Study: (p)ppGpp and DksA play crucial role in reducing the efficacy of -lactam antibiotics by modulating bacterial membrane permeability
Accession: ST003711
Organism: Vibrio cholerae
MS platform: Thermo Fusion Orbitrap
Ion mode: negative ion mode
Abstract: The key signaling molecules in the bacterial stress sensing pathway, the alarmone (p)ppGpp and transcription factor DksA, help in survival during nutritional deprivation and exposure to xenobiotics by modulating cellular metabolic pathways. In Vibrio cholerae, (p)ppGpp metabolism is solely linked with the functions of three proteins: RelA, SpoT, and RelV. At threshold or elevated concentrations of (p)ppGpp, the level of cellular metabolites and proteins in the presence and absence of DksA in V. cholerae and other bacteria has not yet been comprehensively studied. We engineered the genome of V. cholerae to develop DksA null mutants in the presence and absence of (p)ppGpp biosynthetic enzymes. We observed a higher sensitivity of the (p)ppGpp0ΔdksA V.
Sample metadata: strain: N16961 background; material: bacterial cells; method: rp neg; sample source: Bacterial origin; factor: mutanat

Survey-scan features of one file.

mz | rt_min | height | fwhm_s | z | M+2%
269.8380 | 4.24 | 3.7e3 | 11 | - | -
123.0450 | 4.27 | 2.7e4 | 5 | - | -
442.0526 | 4.27 | 1.0e4 | 21 | - | -
438.8740 | 4.27 | 3.3e3 | 9 | - | -
187.9343 | 4.27 | 2.3e3 | 11 | - | -
136.8923 | 4.30 | 4.3e3 | 18 | - | -
94.9948 | 4.30 | 3.9e3 | 42 | - | -
148.9388 | 4.30 | 3.9e3 | 11 | - | -
628.6370 | 4.33 | 2.4e4 | 9 | - | -
315.8335 | 4.33 | 2.1e4 | 71 | - | -
614.6380 | 4.33 | 1.6e4 | 9 | - | -
607.6431 | 4.33 | 1.4e4 | 9 | 2 | -
621.1221 | 4.33 | 1.4e4 | 5 | - | -
625.6290 | 4.33 | 1.3e4 | 5 | - | -
649.1435 | 4.33 | 7.6e3 | 7 | - | -
190.0179 | 4.33 | 7.5e3 | 21 | - | -
639.6277 | 4.33 | 7.4e3 | 9 | - | -
664.6086 | 4.33 | 6.8e3 | 7 | - | -
196.9439 | 4.33 | 4.7e3 | 65 | - | -
155.8655 | 4.33 | 3.7e3 | 9 | - | -
118.9322 | 4.33 | 2.7e3 | 14 | - | -
317.8305 | 4.36 | 1.4e4 | 161 | - | -
259.0227 | 4.36 | 4.5e3 | 21 | - | -
143.1076 | 4.36 | 2.8e3 | 23 | - | -
735.3060 | 4.39 | 2.4e4 | 5 | - | -
191.8550 | 4.39 | 1.1e4 | 53 | - | -
671.1489 | 4.39 | 7.6e3 | 11 | - | -
147.9700 | 4.39 | 3.7e3 | 42 | - | -
127.0763 | 4.39 | 2.5e3 | 14 | - | -
584.1741 | 4.42 | 3.1e4 | 16 | 2 | -
100.9334 | 4.42 | 2.5e4 | 76 | - | -
99.0449 | 4.42 | 9.9e3 | 94 | - | -
173.0455 | 4.42 | 5.7e3 | 21 | - | -
135.0311 | 4.42 | 3.9e3 | 27 | - | -
165.0321 | 4.45 | 2.9e4 | 7 | - | -
610.6293 | 4.45 | 1.6e4 | 14 | 2 | -
90.9955 | 4.45 | 1.0e4 | 44 | - | -
180.0335 | 4.45 | 4.7e3 | 7 | - | -
141.0190 | 4.45 | 4.0e3 | 27 | - | -
269.2123 | 4.45 | 3.4e3 | 14 | - | -
346.1621 | 4.48 | 2.5e4 | 9 | - | -
446.0720 | 4.48 | 2.2e4 | 7 | - | -
330.8993 | 4.48 | 4.3e3 | 28 | - | -
176.9605 | 4.48 | 3.0e3 | 18 | - | -
587.6664 | 4.51 | 6.0e3 | 7 | - | -
426.0226 | 4.51 | 3.5e3 | 14 | - | -
340.8996 | 4.51 | 3.4e3 | 32 | - | -
186.9294 | 4.51 | 3.1e3 | 14 | - | -
470.5635 | 4.54 | 2.3e4 | 11 | - | -
471.0649 | 4.54 | 5.8e3 | 7 | - | -
216.9372 | 4.54 | 5.0e3 | 16 | - | -
264.9346 | 4.54 | 4.8e3 | 67 | - | -
159.0073 | 4.54 | 4.6e3 | 34 | - | -
217.8502 | 4.54 | 3.8e3 | 14 | - | -
240.9028 | 4.54 | 3.3e3 | 12 | - | -
306.9243 | 4.54 | 3.2e3 | 27 | - | -
287.0887 | 4.57 | 2.4e4 | 7 | - | -
409.0064 | 4.57 | 1.7e4 | 23 | - | -
732.2601 | 4.57 | 1.2e4 | 7 | - | -
90.9955 | 4.57 | 1.1e4 | 16 | - | -
383.0524 | 4.57 | 8.2e3 | 16 | - | -
819.0201 | 4.57 | 5.7e3 | 9 | - | -
403.8788 | 4.57 | 5.2e3 | 39 | - | -
174.8288 | 4.57 | 4.3e3 | 14 | - | -
302.9911 | 4.57 | 4.3e3 | 18 | - | -
617.2268 | 4.57 | 3.6e3 | 60 | - | -
182.9000 | 4.57 | 3.4e3 | 21 | - | -
393.8498 | 4.57 | 3.4e3 | 14 | - | -
179.0349 | 4.60 | 1.1e4 | 12 | - | -
365.8889 | 4.60 | 6.6e3 | 18 | - | -
361.8724 | 4.60 | 4.5e3 | 90 | - | -
164.0352 | 4.60 | 3.8e3 | 32 | - | -
232.8588 | 4.60 | 3.2e3 | 16 | - | -
588.8981 | 4.62 | 5.2e3 | 34 | - | -
214.9534 | 4.62 | 3.5e3 | 19 | - | -
187.9343 | 4.62 | 3.2e3 | 18 | - | -
233.9470 | 4.62 | 2.7e3 | 28 | - | -
325.8623 | 4.65 | 1.6e4 | 331 | - | -
327.8594 | 4.65 | 6.4e3 | 145 | - | -
155.0712 | 4.65 | 5.7e3 | 44 | - | -
440.8894 | 4.65 | 4.1e3 | 23 | - | -
530.8664 | 4.65 | 3.9e3 | 18 | - | -
161.8756 | 4.65 | 3.8e3 | 28 | - | -
276.9241 | 4.65 | 3.7e3 | 19 | - | -
468.8969 | 4.65 | 3.2e3 | 16 | - | -
428.8711 | 4.65 | 2.6e3 | 18 | - | -
523.1685 | 4.68 | 2.9e4 | 7 | - | -
90.9927 | 4.68 | 1.7e4 | 11 | - | -
602.6717 | 4.68 | 1.1e4 | 11 | - | -
163.8468 | 4.68 | 5.4e3 | 25 | - | -
177.0403 | 4.68 | 5.0e3 | 32 | - | -
126.8808 | 4.68 | 4.7e3 | 103 | - | -
459.8844 | 4.68 | 4.3e3 | 23 | - | -
155.0349 | 4.68 | 4.2e3 | 9 | - | -
244.9855 | 4.68 | 4.0e3 | 11 | - | -
136.8630 | 4.71 | 9.3e3 | 25 | - | -
537.9005 | 4.71 | 5.0e3 | 25 | - | -
191.0136 | 4.71 | 3.7e3 | 48 | - | -
323.9005 | 4.71 | 3.7e3 | 12 | - | -
181.0717 | 4.71 | 3.3e3 | 21 | - | -
76.0119 | 4.71 | 3.2e3 | 25 | - | -
598.8536 | 4.71 | 2.6e3 | 16 | - | -
118.9322 | 4.71 | 2.6e3 | 7 | - | -
344.1078 | 4.74 | 6.2e3 | 11 | - | -
174.8288 | 4.74 | 5.8e3 | 18 | - | -
511.8529 | 4.74 | 5.4e3 | 64 | - | -
531.8836 | 4.74 | 4.5e3 | 19 | - | -
168.9489 | 4.74 | 3.7e3 | 18 | - | -
510.8817 | 4.74 | 3.6e3 | 12 | - | -
527.8718 | 4.74 | 3.3e3 | 12 | - | -
417.8996 | 4.74 | 2.9e3 | 18 | - | -
327.1176 | 4.77 | 1.7e4 | 12 | - | -
90.9933 | 4.77 | 1.7e4 | 14 | - | -
91.0143 | 4.77 | 1.6e4 | 35 | - | -
349.0995 | 4.77 | 6.4e3 | 14 | - | -
582.8809 | 4.77 | 6.3e3 | 23 | - | -
137.8989 | 4.77 | 4.8e3 | 7 | - | -
281.1120 | 4.77 | 3.9e3 | 12 | - | -
296.8905 | 4.77 | 3.8e3 | 7 | - | -
340.8996 | 4.77 | 3.8e3 | 11 | - | -
285.0006 | 4.77 | 3.6e3 | 21 | - | -
156.0301 | 4.77 | 3.4e3 | 25 | - | -
365.8494 | 4.77 | 3.3e3 | 27 | - | -
388.8914 | 4.80 | 8.2e3 | 39 | - | -
91.2348 | 4.80 | 7.4e3 | 16 | - | -
203.0562 | 4.80 | 5.1e3 | 28 | - | -
148.9388 | 4.80 | 4.1e3 | 18 | - | -
511.7925 | 4.80 | 3.2e3 | 11 | - | -
561.5406 | 4.83 | 1.9e4 | 18 | - | -
90.7729 | 4.83 | 7.2e3 | 25 | - | -
144.9432 | 4.83 | 4.6e3 | 14 | - | -
173.1182 | 4.83 | 4.4e3 | 90 | - | -
249.9641 | 4.83 | 3.9e3 | 18 | - | -
136.8629 | 4.86 | 8.6e3 | 11 | - | -
308.9164 | 4.86 | 4.4e3 | 23 | - | -
486.9035 | 4.86 | 3.0e3 | 11 | - | -
375.8440 | 4.89 | 4.2e3 | 25 | - | -
184.9503 | 4.89 | 3.9e3 | 19 | - | -
201.0768 | 4.89 | 3.6e3 | 21 | - | -
100.9334 | 4.92 | 2.7e4 | 34 | - | -
325.0792 | 4.92 | 1.7e4 | 5 | - | -
562.0418 | 4.92 | 8.8e3 | 25 | - | -
85.0293 | 4.92 | 4.7e3 | 19 | - | -
186.8976 | 4.92 | 3.8e3 | 11 | - | -
196.9439 | 4.92 | 3.2e3 | 21 | - | -
134.9878 | 4.92 | 3.1e3 | 23 | - | -
170.8332 | 4.95 | 2.8e4 | 57 | - | -
164.8360 | 4.95 | 2.5e4 | 142 | - | -
195.8109 | 4.95 | 2.2e4 | 11 | - | -
163.0378 | 4.95 | 1.9e4 | 7 | - | -
197.8522 | 4.95 | 1.2e4 | 12 | - | -
195.8552 | 4.95 | 7.8e3 | 18 | - | -
169.8336 | 4.95 | 7.8e3 | 34 | - | -
172.8320 | 4.95 | 5.9e3 | 18 | - | -
269.8380 | 4.95 | 5.8e3 | 30 | - | -
201.8893 | 4.95 | 5.1e3 | 53 | - | -
136.8918 | 4.95 | 4.1e3 | 27 | - | -
168.8362 | 4.98 | 1.8e4 | 193 | - | -
172.8301 | 4.98 | 1.2e4 | 214 | - | -
213.8799 | 4.98 | 3.7e3 | 9 | - | -
255.0512 | 5.01 | 1.0e4 | 9 | - | -
187.0612 | 5.01 | 7.5e3 | 16 | - | -
217.8501 | 5.01 | 3.9e3 | 18 | - | -
235.9088 | 5.01 | 3.8e3 | 42 | - | -
261.8135 | 5.01 | 3.2e3 | 18 | - | -
175.0611 | 5.01 | 2.9e3 | 9 | - | -
136.8630 | 5.04 | 1.0e4 | 9 | - | -
403.8787 | 5.04 | 4.5e3 | 7 | - | -
243.9470 | 5.04 | 4.2e3 | 21 | - | -
224.9993 | 5.04 | 3.6e3 | 46 | - | -
306.9377 | 5.07 | 1.7e4 | 188 | - | -
367.9066 | 5.07 | 5.6e3 | 71 | - | -
124.0402 | 5.07 | 4.6e3 | 106 | - | -
297.9009 | 5.07 | 4.1e3 | 37 | - | -
365.8494 | 5.07 | 4.0e3 | 34 | - | -
219.8627 | 5.07 | 3.6e3 | 18 | - | -
263.8557 | 5.07 | 3.6e3 | 18 | - | -
129.0556 | 5.10 | 3.1e4 | 244 | - | -
112.9991 | 5.10 | 1.9e4 | 363 | - | -
454.0318 | 5.10 | 1.3e4 | 9 | - | -
460.8559 | 5.10 | 6.9e3 | 197 | - | -
131.9442 | 5.10 | 5.4e3 | 42 | - | -
292.9090 | 5.10 | 3.5e3 | 11 | - | -
263.9556 | 5.10 | 2.8e3 | 19 | - | -
137.8989 | 5.10 | 2.7e3 | 9 | - | -
323.0887 | 5.13 | 9.5e3 | 7 | - | -
218.9887 | 5.13 | 3.8e3 | 16 | - | -
148.9389 | 5.13 | 3.4e3 | 39 | - | -
761.2591 | 5.16 | 1.7e4 | 5 | - | -
171.0121 | 5.16 | 1.1e4 | 5 | - | -
270.9710 | 5.16 | 5.0e3 | 19 | - | -
320.9039 | 5.16 | 4.3e3 | 117 | - | -
217.0153 | 5.19 | 3.4e4 | 7 | - | -
227.1402 | 5.19 | 1.1e4 | 7 | - | -
133.0141 | 5.19 | 4.7e3 | 27 | - | -
88.0120 | 5.19 | 4.2e3 | 41 | - | -
244.9856 | 5.19 | 4.0e3 | 30 | - | -
385.8679 | 5.19 | 3.8e3 | 9 | - | -
279.8668 | 5.19 | 3.7e3 | 27 | - | -
199.0612 | 5.19 | 3.2e3 | 18 | - | -
